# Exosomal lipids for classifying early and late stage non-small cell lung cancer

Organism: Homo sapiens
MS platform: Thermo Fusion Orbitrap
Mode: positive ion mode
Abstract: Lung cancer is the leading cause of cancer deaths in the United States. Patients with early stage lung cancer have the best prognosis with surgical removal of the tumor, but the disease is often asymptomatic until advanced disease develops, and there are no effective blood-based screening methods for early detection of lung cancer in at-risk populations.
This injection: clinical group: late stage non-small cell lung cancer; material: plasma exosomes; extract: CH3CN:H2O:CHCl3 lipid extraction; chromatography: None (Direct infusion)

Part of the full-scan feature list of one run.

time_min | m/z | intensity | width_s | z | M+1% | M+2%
1.14 | 173.449 | 1.2e5 | 59 | - | - | -
1.14 | 582.416 | 3.8e4 | 59 | - | - | -
1.23 | 1024.777 | 3.1e4 | 81 | - | - | -
1.32 | 602.098 | 3.1e4 | 38 | - | - | -
1.32 | 441.788 | 3.1e4 | 27 | - | - | -
1.32 | 381.298 | 3.0e4 | 43 | - | - | -
1.41 | 374.303 | 3.7e4 | 97 | - | - | -
1.41 | 1010.923 | 3.5e4 | 27 | - | - | -
1.41 | 424.897 | 3.3e4 | 65 | - | - | -
1.41 | 251.185 | 2.9e4 | 59 | - | - | -
1.50 | 696.607 | 3.1e4 | 43 | - | - | -
1.50 | 922.786 | 2.8e4 | 65 | - | - | -
1.50 | 217.180 | 2.8e4 | 32 | - | - | -
1.59 | 676.864 | 4.1e4 | 124 | - | - | -
1.68 | 573.161 | 2.8e4 | 38 | - | - | -
1.94 | 626.443 | 4.6e4 | 59 | - | - | -
1.94 | 708.820 | 3.9e4 | 54 | - | - | -
1.94 | 368.883 | 3.3e4 | 43 | - | - | -
2.03 | 597.426 | 4.5e4 | 81 | - | - | -
2.12 | 220.182 | 3.1e4 | 54 | - | - | -
2.21 | 362.926 | 2.2e5 | 178 | - | - | -
2.21 | 648.577 | 3.4e4 | 59 | - | - | -
2.30 | 472.902 | 4.7e4 | 70 | - | - | -
2.39 | 605.585 | 3.1e4 | 38 | - | - | -
2.48 | 1210.813 | 3.2e4 | 119 | - | - | -
2.57 | 458.322 | 4.8e4 | 38 | - | - | -
2.57 | 987.930 | 4.6e4 | 226 | - | - | -
2.57 | 290.296 | 3.7e4 | 59 | - | - | -
2.57 | 384.217 | 3.2e4 | 38 | - | - | -
2.66 | 854.584 | 4.4e4 | 59 | - | - | -
2.66 | 846.755 | 4.4e4 | 54 | - | - | -
2.66 | 239.162 | 3.7e4 | 65 | - | - | -
2.66 | 811.561 | 3.6e4 | 43 | - | - | -
2.66 | 584.357 | 3.4e4 | 59 | - | - | -
2.75 | 338.342 | 1.2e7 | 22 | - | - | -
2.75 | 340.348 | 3.3e5 | 242 | - | - | -
2.75 | 1204.871 | 5.5e4 | 48 | - | - | -
2.75 | 652.588 | 5.1e4 | 162 | - | - | -
2.75 | 257.248 | 4.4e4 | 59 | - | - | -
2.75 | 470.332 | 4.2e4 | 102 | - | - | -
2.84 | 902.817 | 9.7e4 | 108 | - | - | -
2.84 | 185.117 | 4.5e4 | 65 | - | - | -
2.84 | 594.601 | 4.2e4 | 32 | - | - | -
2.84 | 442.301 | 3.9e4 | 54 | - | - | -
2.84 | 193.159 | 3.8e4 | 48 | - | - | -
2.84 | 538.432 | 3.3e4 | 43 | - | - | -
2.84 | 269.186 | 3.0e4 | 86 | - | - | -
2.93 | 635.786 | 3.9e4 | 38 | - | - | -
2.93 | 204.093 | 3.4e4 | 119 | - | - | -
2.93 | 565.502 | 3.3e4 | 38 | - | - | -
3.02 | 338.342 | 1.2e7 | 22 | - | - | -
3.02 | 303.305 | 4.5e4 | 145 | - | - | -
3.02 | 284.258 | 3.9e4 | 70 | - | - | -
3.02 | 724.664 | 3.8e4 | 81 | - | - | -
3.11 | 504.858 | 6.0e4 | 178 | - | - | -
3.11 | 436.870 | 4.5e4 | 38 | - | - | -
3.20 | 631.449 | 4.6e4 | 135 | - | - | -
3.29 | 555.354 | 4.1e4 | 70 | - | - | -
3.29 | 582.416 | 3.5e4 | 43 | - | - | -
3.29 | 203.183 | 3.0e4 | 59 | - | - | -
3.47 | 338.342 | 1.2e7 | 38 | - | - | -
3.56 | 242.284 | 3.9e4 | 48 | - | - | -
3.56 | 346.222 | 3.5e4 | 54 | - | - | -
3.65 | 1002.795 | 4.9e4 | 92 | - | - | -
3.65 | 305.288 | 4.1e4 | 226 | - | - | -
3.65 | 616.439 | 3.8e4 | 38 | 3 | 102 | -
3.74 | 338.342 | 1.2e7 | 48 | - | - | -
3.74 | 300.202 | 3.7e5 | 32 | - | - | -
3.74 | 354.337 | 3.2e5 | 22 | - | - | -
3.74 | 906.710 | 4.8e4 | 32 | - | - | -
3.74 | 649.384 | 4.7e4 | 162 | - | - | -
3.74 | 581.598 | 4.5e4 | 151 | - | - | -
3.74 | 312.290 | 4.4e4 | 27 | - | - | -
3.74 | 835.757 | 3.5e4 | 54 | - | - | -
3.74 | 694.496 | 3.5e4 | 70 | - | - | -
3.74 | 286.201 | 3.4e4 | 54 | - | - | -
3.74 | 854.584 | 3.2e4 | 32 | - | - | -
3.83 | 223.169 | 3.6e4 | 59 | - | - | -
3.92 | 368.425 | 1.6e5 | 59 | - | - | -
3.92 | 606.370 | 5.4e4 | 302 | - | - | -
3.92 | 1032.908 | 3.8e4 | 70 | - | - | -
4.01 | 220.182 | 4.5e4 | 183 | - | - | -
4.01 | 804.551 | 4.2e4 | 75 | - | - | -
4.10 | 530.354 | 4.3e4 | 54 | - | - | -
4.19 | 1018.971 | 4.1e4 | 54 | - | - | -
4.28 | 247.169 | 3.3e4 | 54 | - | - | -
4.37 | 436.870 | 4.3e4 | 59 | - | - | -
4.37 | 540.889 | 4.3e4 | 43 | - | - | -
4.37 | 263.164 | 4.0e4 | 75 | - | - | -
4.37 | 367.196 | 3.9e4 | 54 | - | - | -
4.46 | 768.590 | 4.6e4 | 118 | - | - | -
4.55 | 496.304 | 6.4e4 | 102 | - | - | -
4.55 | 612.432 | 5.3e4 | 329 | - | - | -
4.55 | 762.592 | 4.7e4 | 81 | - | - | -
4.55 | 631.449 | 4.4e4 | 54 | - | - | -
4.55 | 442.301 | 4.1e4 | 75 | - | - | -
4.73 | 700.484 | 6.0e4 | 285 | - | - | -
4.73 | 233.154 | 4.1e4 | 108 | - | - | -
4.82 | 1203.925 | 8.0e4 | 32 | - | - | -
4.82 | 835.757 | 3.9e4 | 54 | - | - | -
4.91 | 607.549 | 4.0e4 | 86 | - | - | -
4.91 | 882.760 | 3.9e4 | 54 | - | - | -
4.91 | 685.207 | 3.8e4 | 215 | - | - | -
5.09 | 1057.916 | 4.3e4 | 210 | - | - | -
5.09 | 250.188 | 4.1e4 | 86 | - | - | -
5.09 | 563.467 | 4.1e4 | 81 | - | - | -
5.09 | 640.603 | 3.8e4 | 70 | - | - | -
5.18 | 173.449 | 1.2e5 | 38 | - | - | -
5.18 | 345.231 | 1.1e5 | 215 | - | - | -
5.18 | 612.496 | 5.6e4 | 425 | - | - | -
5.18 | 744.510 | 5.4e4 | 350 | - | - | -
5.18 | 694.495 | 5.2e4 | 75 | - | - | -
5.18 | 274.274 | 5.0e4 | 129 | - | - | -
5.18 | 597.449 | 5.0e4 | 210 | - | - | -
5.18 | 303.305 | 4.7e4 | 70 | - | - | -
5.18 | 811.669 | 4.6e4 | 118 | - | - | -
5.18 | 906.710 | 4.5e4 | 86 | - | - | -
5.18 | 846.755 | 4.1e4 | 124 | - | - | -
5.18 | 920.804 | 4.0e4 | 145 | - | - | -
5.18 | 736.433 | 3.8e4 | 54 | - | - | -
5.27 | 540.330 | 5.1e4 | 215 | - | - | -
5.27 | 311.222 | 4.6e4 | 226 | - | - | -
5.27 | 592.494 | 4.1e4 | 113 | - | - | -
5.27 | 259.282 | 3.8e4 | 65 | - | - | -
5.36 | 489.314 | 5.3e4 | 178 | - | - | -
5.36 | 1018.971 | 4.5e4 | 86 | - | - | -
5.36 | 448.350 | 4.0e4 | 188 | - | - | -
5.36 | 309.206 | 3.9e4 | 113 | - | - | -
5.36 | 503.410 | 3.8e4 | 59 | - | - | -
5.45 | 459.280 | 5.8e4 | 102 | - | - | -
5.45 | 788.536 | 4.5e4 | 81 | - | - | -
5.45 | 491.410 | 4.4e4 | 118 | - | - | -
5.45 | 367.196 | 3.9e4 | 32 | - | - | -
5.45 | 374.303 | 3.9e4 | 48 | - | - | -
5.45 | 249.110 | 3.8e4 | 43 | - | - | -
5.45 | 897.774 | 3.6e4 | 48 | - | - | -
5.54 | 452.278 | 4.2e4 | 48 | - | - | -
5.71 | 770.851 | 8.4e4 | 334 | - | - | -
5.71 | 216.923 | 5.2e4 | 48 | - | - | -
5.71 | 838.838 | 4.5e4 | 48 | - | - | -
5.71 | 683.490 | 4.3e4 | 102 | - | - | -
5.80 | 573.535 | 4.0e4 | 81 | - | - | -
5.80 | 445.288 | 4.0e4 | 48 | - | - | -
5.89 | 902.817 | 8.9e4 | 248 | - | - | -
5.98 | 812.607 | 4.6e4 | 54 | - | - | -
5.98 | 219.138 | 4.5e4 | 75 | - | - | -
5.98 | 442.301 | 3.3e4 | 59 | - | - | -
5.98 | 346.222 | 3.3e4 | 48 | - | - | -
5.98 | 300.217 | 3.2e4 | 48 | - | - | -
6.25 | 762.592 | 4.6e4 | 75 | - | - | -
6.25 | 905.757 | 4.1e4 | 54 | - | - | -
6.43 | 472.902 | 5.2e4 | 54 | - | - | -
6.52 | 211.133 | 5.9e4 | 420 | - | - | -
6.52 | 234.134 | 3.8e4 | 70 | - | - | -
6.61 | 338.345 | 5.9e4 | 38 | - | - | -
6.61 | 540.330 | 5.4e4 | 108 | - | - | -
6.61 | 383.400 | 4.6e4 | 32 | - | - | -
6.61 | 804.551 | 4.2e4 | 54 | - | - | -
6.61 | 584.356 | 3.8e4 | 32 | - | - | -
6.61 | 459.280 | 3.7e4 | 75 | - | - | -
6.70 | 300.202 | 5.5e5 | 199 | - | - | -
6.70 | 1203.027 | 7.3e4 | 43 | - | - | -
6.70 | 237.185 | 5.1e4 | 361 | - | - | -
6.70 | 319.300 | 5.1e4 | 118 | - | - | -
6.70 | 294.240 | 4.6e4 | 199 | - | - | -
6.70 | 367.196 | 4.5e4 | 151 | - | - | -
6.70 | 920.804 | 4.4e4 | 38 | - | - | -
6.70 | 181.122 | 4.3e4 | 334 | - | - | -
6.70 | 372.231 | 4.2e4 | 54 | - | - | -
6.70 | 654.515 | 4.0e4 | 32 | - | - | -
6.70 | 327.217 | 3.8e4 | 86 | - | - | -
6.70 | 263.164 | 3.8e4 | 32 | - | - | -
6.79 | 241.107 | 4.6e4 | 151 | - | - | -
6.79 | 599.444 | 4.5e4 | 59 | - | - | -
6.79 | 199.133 | 3.9e4 | 232 | - | - | -
6.79 | 427.378 | 3.3e4 | 27 | - | - | -
6.88 | 504.858 | 6.5e4 | 70 | - | - | -
6.97 | 554.463 | 5.1e4 | 162 | - | - | -
6.97 | 193.159 | 5.0e4 | 38 | - | - | -
6.97 | 670.510 | 4.4e4 | 135 | - | - | -
6.97 | 207.102 | 4.1e4 | 232 | - | - | -
7.06 | 649.384 | 6.0e4 | 140 | - | - | -
7.06 | 283.263 | 4.2e4 | 264 | - | - | -
7.06 | 420.319 | 3.5e4 | 54 | - | - | -
7.15 | 250.188 | 3.9e4 | 38 | - | - | -
7.24 | 338.342 | 1.5e7 | 215 | - | - | -
7.24 | 354.337 | 7.0e5 | 22 | - | - | -
7.24 | 376.319 | 2.4e5 | 22 | - | - | -
7.24 | 282.191 | 7.5e4 | 183 | - | - | -
7.24 | 652.588 | 6.7e4 | 124 | - | - | -
7.24 | 610.489 | 6.6e4 | 65 | - | - | -
7.24 | 467.301 | 6.3e4 | 205 | - | - | -
7.24 | 606.370 | 5.8e4 | 54 | - | - | -
7.24 | 987.930 | 5.8e4 | 156 | - | - | -
7.24 | 274.274 | 5.8e4 | 145 | - | - | -
7.24 | 592.494 | 5.6e4 | 70 | - | - | -
7.24 | 489.394 | 5.6e4 | 108 | - | - | -
7.24 | 342.212 | 5.3e4 | 65 | - | - | -
7.24 | 414.321 | 5.2e4 | 242 | - | - | -
7.24 | 653.503 | 5.2e4 | 54 | - | - | -
7.24 | 521.424 | 5.0e4 | 75 | - | - | -
7.24 | 566.463 | 5.0e4 | 118 | - | - | -
7.24 | 1002.795 | 4.9e4 | 54 | - | - | -
7.24 | 533.341 | 4.8e4 | 65 | - | - | -
7.24 | 401.262 | 4.7e4 | 54 | - | - | -
7.24 | 536.416 | 4.5e4 | 48 | - | - | -
7.24 | 878.729 | 3.9e4 | 32 | - | - | -
7.33 | 299.306 | 5.5e4 | 350 | - | - | -
7.42 | 338.338 | 8.1e4 | 156 | - | - | -
7.42 | 1018.971 | 4.6e4 | 48 | - | - | -
7.42 | 297.206 | 4.5e4 | 188 | - | - | -
7.42 | 383.400 | 3.9e4 | 32 | - | - | -
7.42 | 550.511 | 3.7e4 | 59 | - | - | -
7.51 | 425.215 | 5.4e4 | 210 | - | - | -
7.51 | 185.117 | 4.7e4 | 307 | - | - | -
7.51 | 238.144 | 4.5e4 | 226 | - | - | -
7.51 | 223.169 | 4.2e4 | 113 | - | - | -
7.51 | 303.305 | 4.2e4 | 118 | - | - | -
7.60 | 217.107 | 6.7e4 | 81 | - | - | -
7.60 | 256.162 | 5.2e4 | 54 | - | - | -
7.60 | 220.182 | 5.1e4 | 97 | - | - | -
7.60 | 193.159 | 3.7e4 | 27 | - | - | -
7.96 | 504.858 | 6.9e4 | 65 | - | - | -
7.96 | 216.923 | 4.7e4 | 32 | - | - | -
7.96 | 558.857 | 4.3e4 | 38 | - | - | -
8.05 | 608.877 | 5.7e4 | 113 | - | - | -
8.05 | 560.872 | 5.6e4 | 32 | - | - | -
8.05 | 540.889 | 5.6e4 | 118 | - | - | -
8.05 | 437.186 | 5.5e4 | 43 | - | - | -
8.05 | 572.845 | 5.5e4 | 32 | - | - | -
8.05 | 583.879 | 5.3e4 | 113 | - | - | -
8.05 | 352.897 | 5.3e4 | 38 | - | - | -
8.14 | 309.279 | 5.7e4 | 409 | - | - | -
8.14 | 207.102 | 4.6e4 | 54 | - | - | -
8.14 | 612.181 | 4.3e4 | 32 | - | - | -
8.23 | 473.279 | 4.6e4 | 86 | - | - | -
8.23 | 788.614 | 4.5e4 | 129 | - | - | -
8.23 | 327.217 | 3.9e4 | 32 | - | - | -
8.32 | 465.218 | 5.2e4 | 48 | - | - | -
8.32 | 472.902 | 5.1e4 | 38 | - | - | -
8.32 | 760.822 | 4.4e4 | 32 | - | - | -
8.41 | 653.503 | 4.3e4 | 118 | - | - | -
8.41 | 804.551 | 3.5e4 | 102 | - | - | -
8.50 | 1202.989 | 6.7e4 | 65 | - | - | -
8.50 | 905.757 | 4.1e4 | 48 | - | - | -
8.59 | 354.337 | 5.4e5 | 22 | - | - | -
8.59 | 376.319 | 3.2e5 | 22 | - | - | -
8.59 | 460.254 | 5.7e4 | 129 | - | - | -
8.59 | 987.930 | 5.4e4 | 38 | - | - | -
8.59 | 467.301 | 4.8e4 | 32 | - | - | -
8.59 | 294.240 | 4.0e4 | 54 | - | - | -
8.59 | 240.152 | 3.7e4 | 54 | - | - | -
8.59 | 870.755 | 3.7e4 | 38 | - | - | -
8.77 | 895.715 | 3.6e4 | 43 | - | - | -
8.77 | 846.755 | 3.5e4 | 102 | - | - | -
8.86 | 1202.358 | 6.8e4 | 38 | - | - | -
8.86 | 1202.400 | 5.4e4 | 38 | - | - | -
8.86 | 1018.971 | 3.6e4 | 32 | - | - | -
8.86 | 242.248 | 3.5e4 | 59 | - | - | -
8.95 | 448.350 | 4.1e4 | 54 | - | - | -
9.04 | 712.551 | 4.9e4 | 27 | - | - | -
9.13 | 181.122 | 4.8e4 | 32 | - | - | -
9.13 | 193.159 | 3.9e4 | 38 | - | - | -
9.13 | 882.760 | 3.1e4 | 27 | - | - | -
9.22 | 515.891 | 5.0e4 | 43 | - | - | -
9.22 | 241.107 | 4.2e4 | 75 | - | - | -
9.31 | 464.148 | 3.9e4 | 27 | - | - | -
9.40 | 905.757 | 3.9e4 | 48 | - | - | -
9.48 | 612.432 | 4.1e4 | 65 | - | - | -
9.48 | 427.378 | 3.3e4 | 38 | - | - | -
9.66 | 383.400 | 4.5e4 | 65 | - | - | -
9.66 | 311.222 | 4.3e4 | 48 | - | - | -
9.66 | 367.196 | 3.9e4 | 43 | - | - | -
9.66 | 372.231 | 3.7e4 | 59 | - | - | -
9.75 | 274.274 | 6.0e4 | 75 | - | - | -
9.75 | 259.282 | 5.5e4 | 226 | - | - | -
9.75 | 683.491 | 4.1e4 | 92 | - | - | -
9.84 | 759.588 | 5.0e4 | 156 | - | - | -
10.02 | 242.284 | 4.6e4 | 48 | - | - | -
10.11 | 354.337 | 5.7e5 | 22 | - | - | -
10.11 | 376.319 | 1.9e5 | 22 | - | - | -
